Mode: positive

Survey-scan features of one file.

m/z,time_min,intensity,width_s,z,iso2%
941.392,2.06,8.7e4,9,-,-
939.452,2.06,8.2e4,9,-,-
923.174,2.06,6.6e4,9,2,-
949.758,2.06,4.5e4,9,-,-
937.578,2.06,4.2e4,9,-,-
900.307,2.06,3.9e4,9,-,-
935.457,2.07,1.1e5,9,-,-
910.382,2.07,1.0e5,9,-,-
933.348,2.07,1.0e5,9,-,-
948.330,2.07,8.6e4,9,-,-
909.198,2.07,5.8e4,9,-,-
948.588,2.07,4.9e4,5,-,-
926.340,2.07,4.4e4,7,-,-
921.368,2.07,4.2e4,8,-,-
924.383,2.07,4.0e4,9,-,-
940.532,2.07,3.5e4,4,-,-
903.503,2.08,1.1e5,9,-,-
923.322,2.08,7.9e4,9,-,-
924.274,2.08,7.2e4,7,1,-
901.243,2.08,6.6e4,9,-,-
911.267,2.08,5.5e4,9,-,-
925.690,2.08,5.5e4,8,-,-
924.679,2.08,5.3e4,9,-,-
925.564,2.08,4.8e4,9,-,-
939.233,2.08,4.5e4,8,-,-
926.398,2.08,4.2e4,9,-,-
931.374,2.08,3.8e4,6,-,-
932.744,2.10,8.3e4,9,-,-
928.396,2.10,6.7e4,9,-,-
908.261,2.10,6.1e4,9,-,-
942.259,2.10,4.2e4,8,-,-
917.529,2.10,3.3e4,9,-,-
901.501,2.11,1.1e5,9,-,-
937.264,2.11,6.6e4,9,1,-
947.289,2.11,4.3e4,9,-,-
914.446,2.12,1.1e5,9,-,-
948.754,2.12,8.0e4,9,-,-
922.295,2.12,6.0e4,6,-,-
909.541,2.12,5.8e4,9,-,-
916.332,2.12,5.7e4,9,-,-
927.732,2.12,5.6e4,4,-,-
937.150,2.12,5.3e4,9,-,-
942.633,2.12,5.2e4,9,-,-
926.569,2.12,5.0e4,9,-,-
926.629,2.12,4.6e4,9,-,-
933.451,2.12,4.1e4,9,-,-
947.673,2.12,3.8e4,6,-,-
948.121,2.12,3.3e4,4,-,-
934.712,2.13,1.2e5,9,-,-
928.296,2.13,1.1e5,9,-,-
921.529,2.13,6.4e4,9,1,-
946.569,2.13,6.0e4,9,-,-
924.555,2.13,4.4e4,6,-,-
918.260,2.13,4.3e4,4,-,-
917.475,2.13,3.9e4,8,-,-
949.538,2.13,3.9e4,9,-,-
928.661,2.13,3.6e4,6,-,-
914.589,2.13,3.6e4,6,-,-
912.628,2.14,9.6e4,4,-,-
943.473,2.14,9.5e4,9,1,-
930.372,2.14,7.7e4,9,-,-
947.578,2.14,6.1e4,9,-,-
905.508,2.14,6.0e4,6,-,-
945.726,2.14,4.4e4,7,-,-
929.601,2.14,3.8e4,8,-,-
911.317,2.14,3.8e4,9,-,-
904.651,2.14,3.7e4,9,-,-
919.482,2.16,1.1e5,9,-,-
930.245,2.16,8.3e4,9,-,-
909.421,2.16,7.7e4,9,-,-
926.264,2.16,7.5e4,9,-,-
924.168,2.16,6.2e4,9,-,-
910.550,2.16,5.2e4,9,-,-
941.134,2.16,4.9e4,9,-,-
934.393,2.16,4.6e4,9,-,-
938.510,2.16,4.4e4,6,-,-
940.301,2.16,4.1e4,4,-,-
915.346,2.16,3.7e4,4,-,-
923.620,2.16,2.9e4,9,-,-
921.479,2.17,7.0e4,9,-,-
930.425,2.17,6.6e4,9,1,-
936.645,2.17,6.4e4,9,-,-
939.395,2.17,6.2e4,7,-,-
930.672,2.17,5.6e4,9,-,-
948.244,2.17,3.9e4,9,-,-
906.258,2.18,9.4e4,9,-,-
921.608,2.18,6.7e4,9,-,-
911.862,2.18,6.3e4,9,-,-
922.384,2.18,4.5e4,9,-,-
973.173,2.22,5.0e4,9,-,-
994.568,2.22,2.9e4,9,-,-
974.489,2.22,2.2e4,9,-,-
954.734,2.22,1.4e4,6,-,-
973.600,2.23,5.3e4,9,-,-
959.730,2.23,5.0e4,9,-,-
967.232,2.23,2.5e4,8,3,-
991.616,2.23,2.4e4,9,-,-
985.130,2.23,1.9e4,9,-,-
994.083,2.23,1.7e4,7,-,-
966.441,2.24,5.7e4,9,-,-
999.686,2.24,5.0e4,9,-,-
995.708,2.24,4.5e4,8,-,-
971.573,2.24,3.8e4,9,-,-
956.760,2.24,2.7e4,9,-,-
997.099,2.24,2.1e4,6,1,-
957.495,2.24,1.7e4,4,-,-
959.382,2.25,4.7e4,9,-,-
952.309,2.25,2.3e4,7,-,-
967.641,2.25,2.0e4,9,-,-
954.539,2.25,1.9e4,8,-,-
976.503,2.25,1.5e4,4,-,-
975.367,2.25,1.5e4,6,3,-
959.456,2.26,6.2e4,9,-,-
960.398,2.26,5.0e4,9,-,-
998.305,2.26,4.6e4,5,-,-
952.584,2.26,3.4e4,9,-,-
957.206,2.26,3.3e4,9,-,-
960.596,2.26,2.8e4,9,-,-
978.047,2.26,2.0e4,9,-,-
971.963,2.26,1.9e4,9,-,-
969.560,2.26,1.8e4,9,-,-
950.639,2.26,1.6e4,6,-,-
986.544,2.26,1.3e4,4,-,-
978.360,2.27,3.8e4,9,-,-
966.556,2.27,2.5e4,8,-,-
988.563,2.27,2.3e4,9,-,-
978.685,2.27,2.1e4,6,-,-
974.976,2.27,1.5e4,6,-,-
951.422,2.29,4.9e4,9,-,-
998.750,2.29,3.4e4,9,-,-
979.130,2.29,2.5e4,9,-,-
999.505,2.29,2.3e4,6,-,-
968.484,2.29,2.0e4,9,-,-
974.666,2.29,1.9e4,9,-,-
996.095,2.29,1.9e4,9,-,-
971.334,2.29,1.6e4,8,-,-
983.524,2.30,4.7e4,9,-,-
952.715,2.30,3.2e4,9,-,-
970.571,2.30,2.6e4,9,-,-
983.653,2.30,2.4e4,5,-,-
993.239,2.30,2.1e4,9,-,-
978.508,2.30,2.0e4,9,-,-
951.648,2.30,1.7e4,9,-,-
952.230,2.30,1.6e4,8,-,-
991.385,2.31,7.0e4,7,-,-
999.178,2.31,4.2e4,9,-,-
973.360,2.31,2.1e4,6,-,-
979.684,2.31,2.1e4,9,-,-
986.354,2.31,1.2e4,6,-,-
951.777,2.32,3.8e4,9,-,-
967.481,2.32,2.7e4,9,-,-
989.322,2.32,2.6e4,9,-,-
976.641,2.32,2.5e4,9,-,-
979.234,2.32,1.4e4,6,-,-
952.354,2.33,2.3e4,6,-,-
996.264,2.33,2.1e4,9,3,-
990.854,2.33,2.0e4,6,-,-
999.321,2.33,1.3e4,4,-,-
954.594,2.35,3.1e4,9,-,-
984.676,2.35,2.7e4,9,-,-
1002.844,2.38,9.2e4,9,-,-
1025.334,2.38,3.7e4,9,-,-
1008.242,2.38,3.5e4,8,-,-
1011.681,2.38,2.3e4,9,-,-
1042.572,2.38,2.1e4,9,-,-
1045.421,2.38,2.1e4,9,-,-
1034.678,2.38,1.8e4,6,1,-
1012.699,2.38,1.6e4,9,-,-
1015.838,2.38,1.5e4,9,-,-
1031.375,2.38,1.4e4,9,-,-
1017.824,2.38,1.4e4,9,-,-
1036.240,2.38,1.2e4,9,-,-
1045.571,2.38,1.1e4,9,-,-
1012.625,2.38,6.9e3,9,-,-
1019.975,2.39,6.2e4,9,-,-
1003.234,2.39,3.8e4,9,-,-
1028.370,2.39,2.9e4,9,3,-
1011.756,2.39,2.6e4,9,-,-
1022.210,2.39,2.3e4,9,-,-
1035.862,2.39,1.9e4,9,-,-
1010.230,2.39,1.8e4,9,-,-
1027.952,2.39,1.7e4,9,-,-
1024.446,2.39,1.2e4,9,-,-
1041.571,2.39,1.2e4,9,-,-
1019.826,2.39,1.2e4,9,-,-
1041.481,2.39,1.1e4,9,-,-
1029.031,2.39,6.7e3,8,-,-
1010.621,2.39,5.1e3,9,-,-
1047.726,2.41,1.2e5,9,2,-
1020.211,2.41,7.8e4,9,-,-
1011.867,2.41,4.7e4,9,-,-
1043.874,2.41,4.4e4,9,-,-
1024.217,2.41,4.2e4,9,-,-
1031.976,2.41,4.0e4,9,-,-
1014.680,2.41,3.7e4,9,1,-
1025.881,2.41,3.4e4,9,-,-
1017.730,2.41,2.7e4,9,-,-
1034.922,2.41,2.6e4,9,-,-
1002.768,2.41,2.0e4,9,1,-
1040.203,2.41,2.0e4,9,-,-
1048.503,2.41,1.7e4,9,-,-
1038.776,2.41,1.5e4,9,-,-
1034.751,2.41,1.5e4,9,-,-
1028.541,2.41,1.3e4,9,-,-
1005.401,2.41,1.3e4,4,-,-
1040.306,2.41,1.3e4,9,-,-
1032.799,2.41,9.4e3,9,-,-
1040.572,2.41,9.1e3,9,-,-
1008.306,2.41,6.8e3,9,-,-
1021.683,2.41,5.6e3,4,-,-
1026.694,2.42,9.1e4,9,-,-
1014.255,2.42,8.4e4,9,2,-
1031.726,2.42,8.0e4,9,-,-
1003.945,2.42,5.9e4,9,-,-
1035.930,2.42,5.0e4,9,-,-
1024.114,2.42,4.2e4,9,1,-
1013.389,2.42,4.1e4,9,-,-
1042.975,2.42,3.9e4,9,-,-
1018.210,2.42,3.4e4,9,-,-
1002.437,2.42,3.2e4,4,-,-
1032.379,2.42,2.9e4,9,-,-
1033.590,2.42,2.7e4,9,-,-
1010.476,2.42,2.6e4,9,-,-
1037.289,2.42,2.3e4,9,-,-
1001.539,2.42,2.1e4,9,-,-
1005.655,2.42,1.6e4,3,1,-
1023.349,2.42,1.3e4,6,-,-
1043.093,2.42,1.1e4,7,1,-
1007.277,2.42,9.6e3,9,-,-
1000.509,2.42,9.1e3,9,-,-
1009.265,2.42,7.4e3,9,-,-
1016.891,2.42,7.3e3,9,-,-
1009.144,2.42,5.1e3,5,-,-
1016.539,2.42,3.9e3,4,-,-
1001.841,2.43,1.2e5,9,-,-
1021.914,2.43,7.2e4,9,-,-
1030.579,2.43,5.5e4,9,-,-
1012.930,2.43,4.5e4,9,-,-
1019.898,2.43,4.2e4,9,1,-
1034.393,2.43,4.1e4,9,-,-
1023.764,2.43,4.0e4,9,-,-
1039.960,2.43,3.9e4,9,1,47
1015.947,2.43,3.7e4,9,-,-
1020.414,2.43,3.3e4,9,2,-
1029.722,2.43,3.1e4,9,-,-
1041.730,2.43,3.1e4,9,-,-
1006.887,2.43,2.6e4,9,-,-
1004.708,2.43,1.9e4,9,-,-
1032.476,2.43,1.8e4,9,-,-
1033.319,2.43,1.8e4,9,2,-
1039.404,2.43,1.8e4,9,-,-
1012.479,2.43,1.4e4,9,-,-
1016.830,2.43,1.2e4,9,-,-
1019.096,2.43,1.2e4,9,1,-
1029.862,2.43,1.1e4,6,-,-
1014.826,2.43,1.0e4,6,-,-
1020.607,2.43,9.6e3,5,-,-
1022.686,2.43,9.2e3,9,-,-
1006.522,2.43,8.7e3,7,-,-
1047.129,2.43,8.6e3,9,-,-
1011.190,2.43,7.2e3,5,-,-
1017.290,2.43,6.0e3,8,3,-
1047.826,2.44,7.6e4,9,-,-
1023.001,2.44,7.2e4,9,1,8
1044.988,2.44,5.9e4,9,-,-
1024.932,2.44,5.5e4,9,1,-
1009.745,2.44,5.3e4,9,-,-
1036.395,2.44,5.2e4,9,-,-
1027.323,2.44,2.9e4,9,-,-
1023.864,2.44,2.7e4,9,1,-
1024.709,2.44,2.3e4,9,-,-
1047.643,2.44,2.3e4,9,-,-
1020.712,2.44,2.2e4,7,-,-
1000.872,2.44,2.1e4,9,-,-
1021.419,2.44,1.8e4,8,-,-
1028.901,2.44,1.6e4,9,-,-
1004.791,2.44,1.5e4,6,-,-
1018.274,2.44,1.4e4,9,-,-
1034.326,2.44,1.4e4,9,-,-
1044.480,2.44,1.2e4,9,-,-
1002.334,2.44,1.0e4,9,-,-
1049.827,2.44,9.7e3,9,-,-
1005.456,2.44,9.6e3,6,-,-
1025.395,2.44,7.2e3,4,-,-
1018.032,2.44,6.5e3,5,-,-
1013.821,2.44,6.3e3,6,-,-
1016.957,2.45,8.6e4,9,-,-
1012.389,2.45,7.6e4,9,-,-
1007.440,2.45,5.3e4,9,-,-
1047.930,2.45,3.7e4,9,-,-
1037.775,2.45,3.2e4,9,-,-
1008.375,2.45,3.2e4,9,-,-
1049.945,2.45,2.9e4,9,-,-
1001.927,2.45,2.8e4,9,2,-
1036.004,2.45,2.8e4,9,1,42
1024.335,2.45,2.7e4,9,-,-
1006.365,2.45,2.3e4,9,1,-
1041.301,2.45,2.2e4,9,1,-
1040.896,2.45,1.9e4,9,-,-
1014.334,2.45,1.8e4,9,-,-
1021.496,2.45,1.6e4,9,-,-
1035.322,2.45,1.5e4,9,-,-
1038.192,2.45,1.4e4,9,-,-
1040.735,2.45,1.2e4,9,-,-
1015.887,2.45,1.1e4,6,-,-
1031.796,2.45,1.1e4,9,-,-
1022.610,2.45,8.5e3,9,-,-
1019.606,2.45,7.0e3,4,-,-
1006.968,2.46,6.5e4,9,-,-
1009.852,2.46,4.6e4,9,1,-
1043.981,2.46,4.5e4,9,-,-
1048.007,2.46,3.4e4,9,1,-
1007.589,2.46,3.4e4,9,-,-
1028.958,2.46,3.4e4,9,-,-
1044.688,2.46,3.4e4,9,1,-
1030.364,2.46,3.2e4,9,-,-
1001.439,2.46,3.1e4,9,-,-
1008.735,2.46,2.6e4,9,-,-
1035.180,2.46,2.5e4,9,-,-
1006.160,2.46,2.2e4,9,2,-
1029.375,2.46,1.9e4,9,-,-
1011.316,2.46,1.6e4,9,-,-
1020.490,2.46,1.3e4,6,-,-
1023.426,2.46,1.1e4,9,-,-
1024.595,2.46,1.1e4,6,-,-
1030.734,2.46,9.5e3,6,-,-
1001.000,2.46,7.9e3,9,-,-
1036.647,2.46,6.3e3,6,-,-
1025.818,2.46,5.2e3,5,-,-
1042.415,2.48,1.2e5,9,-,-
1008.904,2.48,8.1e4,9,-,-
1043.267,2.48,7.0e4,9,-,-
1010.753,2.48,5.2e4,9,-,-
1009.382,2.48,4.9e4,9,-,-
1038.397,2.48,4.9e4,9,-,-
1040.089,2.48,3.4e4,9,-,-
1003.337,2.48,3.1e4,9,2,-
1044.215,2.48,2.6e4,9,-,-
1026.886,2.48,2.3e4,9,-,-
1021.845,2.48,2.2e4,9,2,-
1048.338,2.48,2.0e4,9,-,-
1017.410,2.48,2.0e4,9,-,-
1019.345,2.48,1.7e4,9,-,-
1018.893,2.48,1.7e4,9,-,-
1021.310,2.48,1.6e4,9,-,-
1030.680,2.48,1.5e4,9,-,-
1021.217,2.48,1.3e4,4,-,-
1039.285,2.48,1.2e4,9,-,-
1000.276,2.48,1.2e4,8,-,-
1046.810,2.48,1.1e4,9,-,-
1012.767,2.48,1.0e4,9,-,-
1026.453,2.48,9.9e3,5,-,-
1024.392,2.48,8.8e3,9,-,-
1017.554,2.48,8.6e3,9,3,-
1020.271,2.48,7.9e3,9,-,-
1021.099,2.48,7.3e3,9,2,-
1009.317,2.48,6.8e3,9,-,-
1021.743,2.48,6.3e3,6,-,-
1014.197,2.48,5.1e3,9,-,-
1027.823,2.48,4.8e3,9,-,-
1009.912,2.49,1.1e5,9,1,-
1001.234,2.49,7.6e4,9,1,-
1022.916,2.49,5.6e4,9,-,-
1030.972,2.49,5.0e4,9,-,-
1033.991,2.49,4.4e4,9,-,-
1038.087,2.49,3.0e4,9,1,-
1042.088,2.49,2.9e4,9,-,-
1002.519,2.49,2.7e4,9,-,-
1000.788,2.49,2.7e4,9,-,-
1015.257,2.49,2.4e4,9,2,-
1004.338,2.49,2.1e4,9,-,-
1046.754,2.49,1.9e4,8,-,-
1041.903,2.49,1.8e4,9,-,-
1043.559,2.49,1.7e4,9,-,-
1025.221,2.49,1.6e4,9,-,-
1022.499,2.49,1.5e4,9,-,-
1008.838,2.49,1.5e4,9,-,-
1029.312,2.49,1.4e4,9,-,-
1034.184,2.49,1.3e4,9,-,-
1002.003,2.49,9.1e3,6,1,-
1020.324,2.49,9.0e3,9,-,-
1045.818,2.49,7.9e3,6,-,-
1004.956,2.50,1.0e5,9,1,-
1018.971,2.50,9.4e4,9,-,-
1002.942,2.50,7.3e4,9,-,-
1022.759,2.50,7.1e4,9,-,-
1003.563,2.50,6.6e4,9,-,-
1004.242,2.50,5.6e4,9,-,-
1047.003,2.50,5.1e4,9,2,-
1014.943,2.50,5.0e4,9,-,-
1023.521,2.50,4.2e4,9,-,-
1000.925,2.50,3.7e4,9,-,-
1036.932,2.50,3.6e4,9,-,-
1022.114,2.50,3.2e4,5,1,-
1026.113,2.50,2.8e4,9,1,-
1042.203,2.50,2.7e4,9,-,-
1033.914,2.50,2.7e4,9,-,-
1047.425,2.50,2.0e4,9,-,-
1003.700,2.50,1.9e4,9,-,-
1046.341,2.50,1.8e4,9,-,-
